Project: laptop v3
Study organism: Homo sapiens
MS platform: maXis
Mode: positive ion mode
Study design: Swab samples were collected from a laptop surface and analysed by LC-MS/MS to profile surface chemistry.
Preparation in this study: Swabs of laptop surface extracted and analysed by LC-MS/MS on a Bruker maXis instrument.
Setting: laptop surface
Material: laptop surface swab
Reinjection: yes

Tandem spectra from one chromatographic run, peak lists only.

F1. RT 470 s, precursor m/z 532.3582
50.996: 2.2
181.085: 2.5
235.134: 2.6
251.124: 4.4
277.141: 4.6
291.089: 2.2
491.356: 2.7
530.365: 2.5
530.407: 2.1
532.359: 100.0

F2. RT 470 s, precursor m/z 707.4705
139.112: 19.4
227.120: 20.2
435.242: 19.4
452.233: 17.9
520.366: 17.4
554.364: 20.9
704.484: 23.1
705.463: 52.0
705.491: 62.7
707.474: 100.0

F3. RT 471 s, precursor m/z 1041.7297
317.172: 6.1
362.927: 5.1
520.365: 5.4
573.392: 5.3
574.427: 5.3
577.406: 7.3
579.422: 7.2
653.492: 4.9
741.418: 5.4
1041.726: 100.0

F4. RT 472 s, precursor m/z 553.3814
177.094: 1.6
233.118: 3.5
233.189: 1.2
394.862: 1.2
406.917: 1.3
489.350: 4.9
550.633: 2.2
551.381: 7.6
551.720: 2.1
553.381: 100.0

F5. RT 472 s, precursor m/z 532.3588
94.089: 4.9
251.119: 6.0
277.140: 5.0
489.336: 11.6
490.338: 7.5
495.292: 6.1
529.343: 7.0
529.390: 5.5
530.376: 13.1
532.358: 100.0

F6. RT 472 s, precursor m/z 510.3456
149.102: 2.8
429.293: 4.1
467.350: 28.5
467.409: 4.0
468.347: 10.8
469.356: 3.4
478.344: 3.2
507.365: 5.1
508.376: 5.6
510.345: 100.0

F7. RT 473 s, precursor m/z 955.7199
231.092: 3.1
233.115: 14.7
234.119: 6.0
477.357: 6.7
489.352: 19.1
490.360: 8.3
491.362: 11.0
529.344: 3.8
953.676: 100.0

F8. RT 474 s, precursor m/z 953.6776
233.115: 44.7
234.119: 6.4
477.353: 14.8
483.374: 6.7
487.337: 7.1
489.357: 66.5
490.359: 16.5
491.370: 32.9
492.381: 13.7
953.673: 100.0

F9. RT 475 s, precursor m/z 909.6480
191.103: 3.2
233.119: 2.0
447.338: 2.1
489.350: 2.2
533.384: 1.9
845.508: 1.9
906.622: 2.7
907.622: 3.2
907.697: 1.9
909.649: 100.0

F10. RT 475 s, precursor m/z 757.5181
289.144: 6.4
355.183: 3.8
365.141: 6.6
445.264: 5.1
447.352: 3.8
477.363: 3.8
541.388: 3.8
754.529: 4.5
755.524: 7.8
757.516: 100.0

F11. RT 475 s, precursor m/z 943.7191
233.116: 14.4
234.115: 5.0
477.355: 100.0
478.359: 37.7
479.363: 7.2
479.377: 8.9
489.354: 13.7
491.374: 9.4
492.380: 5.2
941.653: 7.3

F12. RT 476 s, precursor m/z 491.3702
152.079: 7.4
160.090: 6.8
192.109: 8.2
233.114: 75.2
234.121: 10.3
235.129: 11.1
488.328: 10.7
489.278: 7.1
489.357: 96.6
491.368: 100.0

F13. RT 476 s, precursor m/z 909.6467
477.351: 5.8
489.369: 4.3
529.329: 3.5
585.354: 3.8
615.429: 4.5
650.441: 4.2
905.627: 3.7
906.634: 5.4
907.595: 7.3
909.645: 100.0

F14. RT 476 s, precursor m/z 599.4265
165.128: 15.4
202.175: 10.8
261.176: 11.7
277.139: 11.3
282.073: 13.3
345.199: 27.9
347.188: 22.3
393.300: 12.1
597.416: 12.9
599.418: 100.0

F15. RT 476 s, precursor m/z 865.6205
189.051: 2.1
325.197: 2.2
385.209: 2.3
395.229: 2.5
477.364: 3.6
649.422: 2.3
861.577: 3.6
862.598: 4.4
863.587: 5.0
865.621: 100.0

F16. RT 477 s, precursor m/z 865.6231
580.345: 2.6
613.459: 3.9
617.435: 3.0
630.563: 2.3
735.544: 2.8
861.561: 2.6
861.621: 2.3
862.593: 3.8
863.579: 4.9
865.622: 100.0

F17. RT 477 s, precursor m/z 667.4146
267.148: 10.4
345.194: 12.1
599.429: 100.0
600.428: 31.1
601.431: 17.2
621.405: 11.5
664.467: 24.5
665.450: 42.8
665.469: 34.9
665.483: 26.4

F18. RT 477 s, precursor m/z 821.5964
261.147: 2.7
465.331: 3.0
477.352: 3.1
566.366: 2.5
633.442: 2.5
647.490: 1.9
720.916: 2.0
817.513: 1.9
819.558: 5.3
821.593: 100.0

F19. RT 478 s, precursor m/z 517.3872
163.114: 3.7
168.991: 3.0
233.114: 5.7
234.120: 3.9
261.147: 100.0
262.148: 34.1
263.156: 3.3
515.346: 5.0
515.377: 7.2
517.386: 37.6

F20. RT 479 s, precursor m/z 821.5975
261.141: 3.7
366.144: 3.5
465.336: 3.4
477.380: 3.0
561.419: 3.0
758.013: 3.1
818.535: 5.1
818.655: 3.6
819.544: 4.4
821.595: 100.0

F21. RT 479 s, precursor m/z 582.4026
103.857: 1.8
261.141: 3.4
323.259: 1.8
339.192: 1.9
517.384: 3.7
579.373: 3.7
579.422: 6.6
580.431: 8.3
580.806: 1.9
582.405: 100.0

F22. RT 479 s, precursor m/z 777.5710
250.148: 1.9
485.303: 2.0
517.268: 1.7
520.361: 2.0
773.502: 1.7
773.553: 1.8
774.508: 3.1
775.522: 8.4
775.568: 5.2
777.569: 100.0

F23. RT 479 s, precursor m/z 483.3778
107.085: 10.1
130.073: 9.3
136.126: 10.2
175.042: 8.5
209.114: 10.4
213.013: 10.1
425.225: 9.3
480.362: 9.3
481.360: 11.6
483.371: 100.0

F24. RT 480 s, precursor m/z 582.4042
155.153: 0.9
183.106: 1.0
261.150: 0.9
263.165: 1.1
331.176: 0.8
517.382: 1.0
560.788: 1.1
579.414: 1.1
580.423: 3.5
582.405: 100.0

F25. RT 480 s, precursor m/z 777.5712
135.119: 2.1
267.154: 2.5
321.168: 2.3
335.179: 2.4
519.295: 2.9
772.175: 2.2
773.559: 3.8
774.541: 2.4
775.534: 8.9
777.572: 100.0

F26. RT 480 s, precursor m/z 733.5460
211.089: 2.4
226.955: 2.4
265.961: 2.3
293.179: 2.9
339.267: 2.3
401.231: 2.5
477.355: 3.3
730.525: 3.0
731.490: 4.8
733.543: 100.0

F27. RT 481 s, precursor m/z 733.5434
267.158: 3.2
305.141: 3.2
337.106: 3.7
391.199: 3.0
402.234: 2.9
479.285: 3.4
533.379: 3.7
730.510: 2.8
731.509: 7.5
733.544: 100.0

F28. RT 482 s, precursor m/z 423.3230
107.083: 9.7
159.120: 8.7
161.131: 8.9
171.969: 8.3
173.087: 9.1
286.082: 7.9
322.147: 8.9
335.822: 10.3
421.222: 12.9
423.321: 100.0

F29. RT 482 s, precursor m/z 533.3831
115.863: 2.0
149.134: 2.1
249.105: 2.8
277.145: 2.4
279.160: 3.3
280.166: 2.4
349.651: 2.1
489.370: 2.1
531.370: 5.4
533.382: 100.0

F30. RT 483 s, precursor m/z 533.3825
249.106: 3.2
251.109: 2.4
275.124: 2.5
277.141: 3.5
279.156: 2.1
417.384: 2.1
493.349: 2.2
506.117: 2.0
531.373: 5.4
533.382: 100.0

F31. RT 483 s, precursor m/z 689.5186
209.074: 2.7
233.080: 3.1
267.124: 3.7
361.234: 4.6
433.219: 4.5
449.309: 2.6
674.455: 2.6
686.498: 4.0
687.464: 9.0
689.515: 100.0

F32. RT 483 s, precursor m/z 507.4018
217.128: 11.9
223.129: 100.0
224.133: 48.4
227.129: 11.4
249.153: 14.3
398.279: 11.2
477.357: 15.3
505.336: 17.1
505.377: 22.5
507.403: 20.7

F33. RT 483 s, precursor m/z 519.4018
109.082: 12.4
235.129: 26.8
261.148: 100.0
262.152: 17.8
263.158: 12.4
361.730: 15.2
516.352: 14.7
516.390: 14.4
517.163: 14.4
517.385: 60.3

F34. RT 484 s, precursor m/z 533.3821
172.131: 1.5
201.131: 1.5
249.112: 3.5
277.141: 1.6
279.157: 1.8
368.951: 1.9
369.223: 1.7
465.359: 2.1
531.368: 7.5
533.383: 100.0

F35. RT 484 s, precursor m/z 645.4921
209.078: 3.1
347.223: 4.8
348.214: 3.5
349.276: 2.5
393.246: 2.7
462.299: 3.5
475.349: 2.7
577.402: 2.7
643.458: 7.1
645.491: 100.0

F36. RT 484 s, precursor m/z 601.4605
97.109: 2.4
249.143: 3.4
317.175: 2.7
331.228: 2.4
345.203: 7.5
356.861: 2.7
533.378: 7.5
599.395: 2.6
599.443: 6.2
601.465: 100.0

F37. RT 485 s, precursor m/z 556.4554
158.069: 91.0
193.084: 80.3
209.117: 80.3
209.145: 78.8
263.167: 87.9
301.139: 95.4
309.154: 78.8
469.320: 81.9
553.403: 100.0
554.417: 93.9

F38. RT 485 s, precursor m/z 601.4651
317.168: 2.5
319.173: 2.8
333.162: 3.2
345.205: 5.6
518.806: 2.8
533.378: 10.0
534.386: 4.2
598.400: 3.4
599.451: 12.9
601.465: 100.0

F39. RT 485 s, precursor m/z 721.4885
267.178: 9.5
310.168: 9.9
533.381: 18.7
534.388: 9.4
535.379: 9.4
717.478: 12.3
717.522: 9.3
718.498: 16.2
719.507: 35.4
721.486: 100.0

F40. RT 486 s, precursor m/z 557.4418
163.114: 2.7
167.116: 4.2
209.114: 3.4
301.142: 6.2
302.154: 3.8
303.154: 3.0
317.182: 4.6
330.281: 2.6
555.412: 4.7
557.439: 100.0

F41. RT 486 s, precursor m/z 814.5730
233.113: 5.2
299.105: 5.8
534.388: 9.9
577.432: 5.2
747.518: 6.0
810.575: 6.3
811.536: 10.3
812.068: 6.3
812.585: 7.2
814.570: 100.0

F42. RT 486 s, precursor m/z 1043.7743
362.926: 3.9
526.703: 3.8
533.380: 100.0
534.386: 33.1
535.390: 10.8
589.410: 3.9
673.461: 3.6
1039.774: 3.4
1040.711: 3.5
1041.725: 4.0

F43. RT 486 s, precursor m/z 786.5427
185.081: 7.2
226.955: 10.8
305.135: 7.9
461.357: 8.4
485.287: 8.5
533.384: 9.7
782.583: 10.3
783.559: 8.5
784.546: 15.6
786.543: 100.0

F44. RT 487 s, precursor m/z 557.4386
130.077: 2.7
163.109: 2.8
192.103: 2.9
301.140: 3.7
303.157: 4.8
395.949: 2.8
500.580: 2.8
518.443: 3.1
555.394: 4.2
557.438: 100.0

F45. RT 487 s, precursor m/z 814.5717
173.162: 4.2
391.254: 4.0
483.366: 5.0
559.421: 4.1
747.460: 4.7
807.641: 4.0
810.581: 4.8
811.507: 6.5
811.564: 6.5
814.571: 100.0

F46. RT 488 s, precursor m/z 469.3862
147.121: 2.8
154.117: 3.0
355.288: 3.2
376.297: 3.6
395.213: 2.8
411.797: 3.3
415.302: 2.8
418.888: 3.0
461.320: 2.8
469.387: 100.0

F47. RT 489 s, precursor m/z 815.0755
365.130: 8.8
538.399: 5.8
599.409: 10.1
615.426: 5.7
786.574: 7.6
811.518: 5.7
811.568: 8.4
812.536: 8.9
813.535: 16.9
815.073: 100.0

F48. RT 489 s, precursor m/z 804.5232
489.318: 15.4
491.365: 15.6
519.293: 20.2
533.386: 17.7
736.532: 100.0
737.533: 34.7
738.545: 25.2
801.536: 25.4
802.101: 14.7
802.541: 21.1

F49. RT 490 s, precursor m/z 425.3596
95.087: 10.3
106.059: 8.2
119.081: 9.4
135.119: 15.4
147.116: 9.2
175.111: 13.3
227.156: 9.4
303.285: 7.8
393.351: 10.4
425.361: 100.0

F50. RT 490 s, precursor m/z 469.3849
95.046: 5.6
95.085: 6.4
171.115: 7.1
184.041: 7.5
201.106: 7.7
248.051: 8.1
270.235: 15.2
400.683: 5.4
467.377: 7.5
469.388: 100.0

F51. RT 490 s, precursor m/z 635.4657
147.118: 13.6
211.092: 19.5
223.093: 12.4
349.190: 13.0
351.202: 12.5
391.307: 12.7
615.424: 14.7
632.450: 13.9
633.435: 100.0
635.457: 74.0

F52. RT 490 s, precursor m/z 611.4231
267.150: 3.9
608.406: 5.5
608.456: 4.2
608.753: 2.8
608.833: 3.0
609.079: 4.5
609.352: 2.7
609.421: 9.5
609.765: 3.8
611.424: 100.0

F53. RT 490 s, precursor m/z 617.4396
203.067: 9.4
261.145: 15.0
333.160: 39.2
334.166: 7.9
335.178: 15.3
359.195: 7.9
361.198: 12.7
614.732: 10.1
615.446: 24.5
617.440: 100.0

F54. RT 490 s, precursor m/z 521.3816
101.061: 13.9
131.041: 13.6
263.167: 34.1
267.161: 14.7
354.314: 15.3
518.398: 14.2
519.258: 14.7
519.373: 14.7
519.415: 26.0
521.382: 100.0

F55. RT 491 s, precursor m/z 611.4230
205.076: 1.8
451.342: 1.6
495.300: 1.7
607.405: 3.3
608.422: 17.4
608.740: 2.7
609.077: 3.0
609.425: 10.1
609.532: 1.6
611.424: 100.0

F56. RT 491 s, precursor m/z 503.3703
53.936: 11.5
151.071: 12.2
151.100: 11.2
218.131: 11.0
219.097: 48.9
261.102: 11.9
268.153: 11.2
501.350: 20.8
501.395: 24.8
503.367: 100.0

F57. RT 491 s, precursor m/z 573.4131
315.165: 4.1
317.172: 100.0
318.177: 22.0
319.183: 4.7
489.348: 3.0
570.452: 4.7
571.407: 4.1
573.411: 38.5

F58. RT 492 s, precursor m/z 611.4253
293.174: 0.8
411.360: 1.1
477.359: 1.8
607.422: 1.1
608.417: 3.6
608.760: 1.0
609.092: 1.8
609.419: 4.6
609.767: 0.8
611.426: 100.0

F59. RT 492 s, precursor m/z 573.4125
315.160: 5.0
316.161: 3.9
317.172: 100.0
318.174: 24.0
319.179: 4.8
571.408: 4.4
573.412: 21.8

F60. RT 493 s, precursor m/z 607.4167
227.150: 9.8
257.248: 9.9
321.166: 10.4
335.174: 11.6
429.281: 10.4
495.298: 23.2
604.421: 13.0
604.469: 23.1
605.440: 41.2
607.418: 100.0

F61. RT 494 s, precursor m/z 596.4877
163.116: 15.4
168.119: 9.7
179.156: 8.8
317.170: 100.0
317.236: 8.8
318.178: 17.6
345.197: 10.5
593.448: 10.1
594.310: 7.9
594.419: 9.8

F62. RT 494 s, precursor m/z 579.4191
105.076: 16.1
175.112: 15.3
197.060: 17.5
307.190: 29.2
482.537: 16.1
559.391: 17.8
576.430: 19.2
577.343: 20.8
577.412: 69.4
579.418: 100.0

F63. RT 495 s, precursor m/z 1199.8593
487.288: 15.5
591.400: 10.9
647.433: 10.9
650.445: 9.5
659.444: 12.8
690.435: 9.2
722.385: 8.9
994.690: 8.9
1197.819: 16.3
1199.858: 100.0

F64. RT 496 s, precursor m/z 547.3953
123.038: 6.0
179.071: 6.8
250.749: 5.7
263.166: 6.1
279.186: 5.6
289.167: 6.1
319.148: 6.1
343.178: 5.6
545.412: 11.1
547.396: 100.0

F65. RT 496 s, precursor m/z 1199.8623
132.989: 6.8
158.958: 6.4
362.914: 6.8
389.240: 6.2
430.914: 8.0
605.404: 6.2
627.391: 6.3
685.449: 6.6
1197.842: 6.3
1199.861: 100.0

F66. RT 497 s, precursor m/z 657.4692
91.053: 20.5
211.089: 18.5
219.139: 16.4
305.177: 14.0
317.176: 19.7
347.207: 15.4
401.229: 64.7
402.234: 27.2
655.461: 23.3
657.471: 100.0

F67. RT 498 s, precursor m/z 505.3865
129.986: 14.3
149.095: 13.8
153.047: 13.8
200.064: 14.3
200.103: 14.9
235.137: 23.3
318.999: 15.7
393.330: 14.1
503.390: 22.2
505.384: 100.0

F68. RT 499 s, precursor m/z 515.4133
73.881: 4.8
105.003: 4.5
133.106: 5.2
233.115: 100.0
234.118: 17.8
235.765: 5.1
261.148: 15.0
262.147: 7.9
274.831: 5.4
363.847: 5.2

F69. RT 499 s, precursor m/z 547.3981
107.083: 4.4
136.991: 4.5
285.777: 4.4
351.245: 5.3
377.232: 4.5
449.327: 4.6
451.513: 4.4
545.408: 7.8
545.418: 19.7
547.398: 100.0

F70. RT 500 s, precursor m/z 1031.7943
226.954: 10.8
233.116: 87.5
234.120: 10.8
317.184: 8.7
517.386: 100.0
518.395: 43.9
519.396: 14.5
535.404: 9.2
537.394: 33.1
1029.703: 9.1

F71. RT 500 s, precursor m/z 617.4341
111.083: 8.7
168.936: 9.9
196.943: 13.3
333.168: 33.3
334.173: 16.2
335.174: 9.9
347.227: 12.5
577.325: 11.4
615.418: 22.6
617.437: 100.0

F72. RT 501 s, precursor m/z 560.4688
251.046: 93.2
261.142: 42.0
275.163: 44.4
277.145: 50.6
278.132: 45.7
303.155: 46.9
305.176: 100.0
319.182: 64.8
363.174: 45.1
475.392: 42.0

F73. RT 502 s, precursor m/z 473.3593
105.066: 7.3
147.115: 9.6
191.106: 12.2
205.144: 9.6
227.956: 9.8
308.164: 7.9
314.987: 7.5
429.288: 8.3
471.360: 7.7
473.356: 100.0

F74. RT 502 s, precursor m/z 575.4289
170.919: 7.5
226.164: 6.5
301.169: 15.6
315.107: 6.1
317.169: 15.0
318.183: 6.4
319.185: 57.5
320.193: 21.8
573.410: 25.0
575.426: 100.0

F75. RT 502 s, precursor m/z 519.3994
97.067: 13.5
207.131: 11.7
233.114: 100.0
233.833: 11.1
234.115: 35.9
235.129: 76.2
236.128: 19.9
517.380: 43.3
517.440: 14.2
519.396: 85.0

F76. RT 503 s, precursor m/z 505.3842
159.120: 2.6
162.986: 2.9
195.097: 3.6
214.093: 2.9
245.116: 3.1
435.245: 2.8
472.447: 3.6
503.375: 4.4
503.435: 3.8
505.384: 100.0

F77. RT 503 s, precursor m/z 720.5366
158.965: 8.3
363.205: 10.2
419.197: 8.1
517.382: 9.6
589.133: 8.6
645.478: 8.5
653.469: 9.8
717.487: 27.5
718.492: 34.0
720.532: 100.0

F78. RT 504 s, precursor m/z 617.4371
240.964: 5.7
315.153: 6.8
331.156: 5.7
333.168: 41.0
334.171: 9.0
334.206: 5.7
527.391: 7.6
614.429: 7.0
615.420: 16.2
617.438: 100.0

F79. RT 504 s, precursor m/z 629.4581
174.151: 26.5
195.069: 22.1
333.165: 47.3
345.207: 30.9
345.245: 26.5
349.193: 22.1
626.444: 33.9
626.937: 25.2
627.453: 72.8
629.457: 100.0

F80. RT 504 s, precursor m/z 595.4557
140.082: 13.4
188.161: 12.9
226.957: 15.0
255.147: 13.1
276.160: 13.6
313.138: 19.7
313.199: 52.0
321.186: 13.6
593.422: 56.4
595.454: 100.0

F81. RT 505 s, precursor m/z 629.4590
115.119: 51.7
226.953: 36.8
261.145: 40.8
275.170: 48.3
333.168: 56.2
347.220: 57.7
487.331: 40.3
626.429: 61.2
626.931: 41.8
627.459: 100.0

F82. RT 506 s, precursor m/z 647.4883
143.087: 18.2
211.097: 21.0
261.100: 19.5
317.177: 23.1
361.203: 21.0
377.222: 27.4
389.229: 59.3
390.226: 31.9
391.247: 27.7
645.469: 100.0

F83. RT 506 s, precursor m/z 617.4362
262.150: 3.2
317.178: 3.1
331.146: 3.8
331.180: 3.0
333.168: 8.2
333.205: 3.4
334.164: 3.5
363.214: 3.9
615.422: 7.4
617.438: 100.0

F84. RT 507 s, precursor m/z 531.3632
169.832: 14.4
189.122: 12.7
261.163: 17.9
265.966: 17.1
266.255: 13.3
378.305: 13.3
416.758: 14.1
417.306: 16.0
529.374: 20.9
531.369: 100.0

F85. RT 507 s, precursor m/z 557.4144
252.761: 11.0
284.174: 11.2
301.175: 100.0
303.149: 15.6
303.194: 20.3
305.177: 15.8
377.285: 11.0
554.377: 11.5
555.431: 27.3
557.421: 27.5

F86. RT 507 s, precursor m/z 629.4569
275.164: 47.7
330.211: 47.1
333.167: 55.3
345.203: 76.8
347.211: 82.6
373.238: 44.2
375.221: 47.7
625.912: 74.4
626.426: 58.7
627.456: 100.0

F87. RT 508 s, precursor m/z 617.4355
291.154: 6.4
331.153: 13.5
333.167: 29.1
334.175: 14.3
335.182: 6.2
345.197: 7.8
346.202: 6.0
363.214: 5.5
615.437: 19.2
617.438: 100.0

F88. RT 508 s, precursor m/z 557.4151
67.052: 42.1
130.874: 39.3
134.078: 45.0
149.097: 40.0
178.159: 35.7
301.179: 100.0
303.190: 52.1
367.340: 41.4
421.341: 36.4
471.332: 39.3

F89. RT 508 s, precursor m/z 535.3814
158.960: 57.0
164.090: 43.8
173.131: 44.6
263.194: 41.3
432.756: 42.1
472.438: 43.8
496.871: 42.1
532.372: 100.0
533.370: 85.1
533.416: 95.0

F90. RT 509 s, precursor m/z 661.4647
277.146: 17.8
293.174: 19.5
349.157: 16.5
361.221: 17.4
377.218: 21.7
403.259: 23.4
505.377: 16.7
615.453: 17.8
659.464: 41.2
661.470: 100.0

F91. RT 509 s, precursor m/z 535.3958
129.996: 6.9
223.130: 9.3
277.169: 7.9
313.183: 7.7
365.146: 6.2
421.339: 8.1
441.797: 6.1
533.371: 9.7
533.412: 10.5
535.396: 100.0

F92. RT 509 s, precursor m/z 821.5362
143.087: 5.5
321.170: 6.0
383.170: 5.5
507.331: 6.8
539.342: 5.6
709.418: 10.9
818.606: 13.2
819.560: 14.1
819.623: 8.9
821.542: 100.0

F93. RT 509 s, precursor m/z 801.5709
191.112: 12.5
224.101: 11.3
351.210: 12.4
515.247: 13.3
517.270: 23.1
519.314: 13.5
562.423: 10.8
661.457: 10.8
799.536: 16.6
801.572: 100.0

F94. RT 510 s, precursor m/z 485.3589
109.099: 9.7
149.105: 12.0
174.085: 9.3
201.091: 34.7
201.123: 11.4
202.126: 8.7
289.182: 7.7
430.259: 8.1
440.285: 7.9
485.360: 100.0

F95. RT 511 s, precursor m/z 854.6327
189.054: 11.0
207.103: 13.5
226.953: 19.0
345.208: 18.2
401.226: 11.3
504.321: 13.1
517.295: 12.9
547.374: 12.4
851.591: 19.4
854.639: 100.0

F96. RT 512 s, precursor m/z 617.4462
205.051: 8.0
223.099: 6.9
317.165: 24.9
318.171: 7.9
321.166: 7.2
333.168: 18.7
334.169: 8.7
363.219: 7.1
615.425: 10.4
617.441: 100.0

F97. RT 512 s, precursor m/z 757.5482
345.202: 41.9
401.231: 100.0
403.208: 28.3
500.250: 29.8
501.279: 93.0
502.288: 31.8
503.294: 31.0
754.501: 27.9
754.558: 31.4
755.544: 70.1

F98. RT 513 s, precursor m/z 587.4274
139.082: 12.4
301.145: 32.1
304.164: 13.0
305.182: 14.2
307.187: 59.3
317.173: 100.0
329.212: 14.1
585.314: 14.1
585.468: 19.3
587.423: 30.1

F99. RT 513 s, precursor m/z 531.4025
133.099: 12.4
151.110: 10.8
158.976: 12.0
223.140: 13.2
233.113: 100.0
233.148: 14.3
234.116: 21.2
247.166: 10.6
529.393: 14.7
531.402: 47.7

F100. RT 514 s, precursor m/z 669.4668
129.989: 5.7
226.949: 7.2
265.959: 8.0
347.231: 4.7
413.262: 5.6
531.409: 7.5
665.485: 5.7
666.470: 12.0
667.488: 9.2
669.467: 100.0
